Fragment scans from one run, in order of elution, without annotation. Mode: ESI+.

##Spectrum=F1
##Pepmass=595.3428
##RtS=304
95.089   16
173.130   14
199.112   24
237.219   15
279.176   15
293.183   15
303.162   17
306.221   16
342.198   16
349.200   15
407.256   24
593.285   21
593.337   24
595.351   100
END

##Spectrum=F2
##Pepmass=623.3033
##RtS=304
93.067   7
107.084   6
181.145   7
211.089   8
219.080   7
335.223   7
437.212   12
438.213   7
522.401   6
548.235   6
561.373   6
621.300   6
621.401   7
623.306   100
END

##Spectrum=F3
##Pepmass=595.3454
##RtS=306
99.043   20
134.105   21
151.074   19
219.106   22
265.142   20
276.160   24
349.192   23
350.164   20
351.213   27
407.242   22
592.310   25
593.325   98
593.419   27
595.345   100
END

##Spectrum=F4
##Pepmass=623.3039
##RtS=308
139.113   31
164.100   29
209.080   28
229.931   29
345.154   35
349.236   32
365.181   31
460.197   29
576.348   29
591.310   31
607.316   29
621.306   35
621.378   41
623.311   100
END

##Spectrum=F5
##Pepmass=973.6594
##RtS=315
268.264   100
268.297   16
269.268   24
275.174   10
321.075   14
371.293   17
371.329   81
372.332   32
373.349   11
431.238   11
453.169   11
474.161   10
547.297   11
599.355   10
END

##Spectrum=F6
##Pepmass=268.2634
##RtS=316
111.102   76
111.119   79
137.059   62
141.093   74
201.039   86
208.079   100
209.193   48
227.096   60
237.153   36
249.132   50
250.149   52
251.196   79
253.178   55
END

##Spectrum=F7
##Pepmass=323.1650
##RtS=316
99.083   17
131.091   22
165.069   16
173.096   16
176.083   22
211.153   18
224.081   19
227.106   16
229.123   16
243.096   19
259.173   26
279.199   17
287.157   30
323.165   100
END

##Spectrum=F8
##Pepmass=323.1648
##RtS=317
123.113   23
125.016   11
151.077   18
157.095   12
175.146   11
176.088   23
204.091   18
229.141   13
230.127   12
254.123   14
267.111   12
269.077   12
313.128   13
323.164   100
END

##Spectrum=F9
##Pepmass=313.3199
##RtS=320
139.082   36
149.061   65
174.119   25
189.118   24
200.082   24
203.133   25
213.107   30
227.200   27
228.101   41
245.072   30
268.224   24
268.260   70
269.261   54
313.317   100
END

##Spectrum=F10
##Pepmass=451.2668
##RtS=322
107.090   26
183.098   24
221.133   24
263.163   40
264.156   24
272.133   26
294.138   23
337.106   44
416.278   31
442.224   27
446.303   25
449.293   35
449.318   22
451.267   100
END

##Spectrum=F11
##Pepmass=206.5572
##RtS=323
105.019   20
105.034   100
106.035   32
108.080   28
179.004   20
184.005   15
194.900   14
194.952   7
196.951   20
197.008   24
204.051   18
END

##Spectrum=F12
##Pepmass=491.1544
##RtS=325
149.059   39
243.118   32
260.156   29
291.161   29
301.171   33
334.097   100
335.118   38
337.105   39
353.167   33
371.085   42
389.105   29
459.289   29
475.112   39
489.295   44
END

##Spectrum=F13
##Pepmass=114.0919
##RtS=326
114.091   100
END

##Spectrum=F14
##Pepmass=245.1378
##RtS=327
97.111   29
107.084   29
136.926   24
143.104   30
170.088   35
185.151   45
187.147   28
189.111   56
209.195   21
210.156   21
210.194   25
227.204   26
237.098   21
245.135   100
END

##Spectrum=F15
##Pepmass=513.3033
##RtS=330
107.088   12
139.080   11
164.936   13
167.104   11
179.038   11
211.092   14
227.128   12
261.117   11
422.134   12
467.263   57
468.263   29
495.326   14
511.338   19
513.307   100
END

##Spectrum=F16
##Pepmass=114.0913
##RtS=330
114.073   18
114.092   100
END

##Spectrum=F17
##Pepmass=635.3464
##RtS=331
242.135   53
245.131   47
259.109   53
266.093   47
289.139   66
365.232   50
416.242   49
417.254   57
479.282   50
600.393   51
614.321   51
615.383   49
633.347   84
633.387   100
END

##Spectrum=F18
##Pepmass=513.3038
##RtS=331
125.099   41
172.091   27
227.069   28
230.101   34
230.122   33
237.077   26
303.139   25
332.287   27
353.184   32
467.255   93
468.269   29
511.304   27
511.346   48
513.302   100
END

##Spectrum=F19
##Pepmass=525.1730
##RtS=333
83.087   5
151.097   5
157.051   6
181.048   5
187.111   5
219.033   5
301.182   6
338.128   5
360.266   6
361.279   8
455.889   5
506.350   5
523.328   8
525.175   100
END

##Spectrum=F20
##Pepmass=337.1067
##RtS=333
99.045   24
191.154   23
194.180   23
195.125   26
205.123   19
225.146   20
229.204   21
264.248   20
268.167   21
275.168   20
318.234   24
321.143   45
335.220   32
337.105   100
END

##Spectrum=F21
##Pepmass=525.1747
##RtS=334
127.079   29
209.080   29
217.162   31
228.072   32
237.187   28
258.114   44
295.229   36
340.976   31
365.191   30
502.740   34
506.274   29
523.274   31
523.321   33
525.177   100
END

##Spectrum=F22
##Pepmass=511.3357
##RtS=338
127.114   31
135.082   28
136.063   36
202.099   27
209.095   26
217.133   27
253.102   25
281.206   26
295.185   27
311.130   26
357.209   28
509.301   41
509.775   31
511.337   100
END

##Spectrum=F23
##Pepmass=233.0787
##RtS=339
97.100   16
111.119   17
167.107   18
201.129   13
202.986   4
207.035   17
216.151   10
217.197   22
233.077   100
END

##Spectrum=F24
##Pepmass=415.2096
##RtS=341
78.970   16
124.116   18
133.064   100
134.068   19
139.048   17
185.144   17
189.157   20
281.107   19
281.138   100
282.145   41
289.149   20
295.229   18
383.273   17
397.258   20
END

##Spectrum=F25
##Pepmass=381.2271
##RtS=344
95.088   19
125.065   14
172.096   13
189.083   15
204.034   11
231.189   14
251.211   13
299.129   16
327.246   14
333.952   13
351.193   11
370.224   15
379.247   27
381.223   100
END

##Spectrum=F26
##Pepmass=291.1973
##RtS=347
135.119   30
141.103   26
145.100   23
147.115   25
165.095   23
177.087   28
179.156   30
219.210   26
255.188   27
255.232   100
265.142   32
273.180   23
275.195   28
291.200   31
END

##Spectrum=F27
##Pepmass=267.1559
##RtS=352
129.047   25
149.144   20
202.031   23
203.185   19
204.182   18
221.192   22
222.186   22
223.208   23
233.183   19
249.180   13
249.222   16
251.200   16
267.158   100
END

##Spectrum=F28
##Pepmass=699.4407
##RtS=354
173.138   31
195.114   28
195.136   32
216.110   31
261.168   33
267.111   32
273.163   28
331.184   47
407.188   30
665.356   31
696.438   29
697.322   41
697.417   50
699.441   100
END

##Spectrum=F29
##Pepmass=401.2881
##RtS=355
130.986   31
133.066   28
166.048   30
171.136   32
173.114   34
193.127   26
225.086   25
251.131   54
281.029   25
296.296   28
297.296   51
369.726   33
399.309   25
401.291   100
END

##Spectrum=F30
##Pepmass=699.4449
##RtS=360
151.102   14
173.117   14
174.064   12
199.095   12
227.126   13
389.195   14
399.174   15
433.263   16
680.314   13
681.453   15
682.440   23
690.745   14
697.406   17
699.444   100
END

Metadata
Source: Homo sapiens
Acquired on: maXis
Sample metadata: method: reverse phase C18, positive ESI, Maxis Impact II; clinical group: healthy; material: skin swab, upper back; time: Week 9
Dataset: Lululemon clothes study
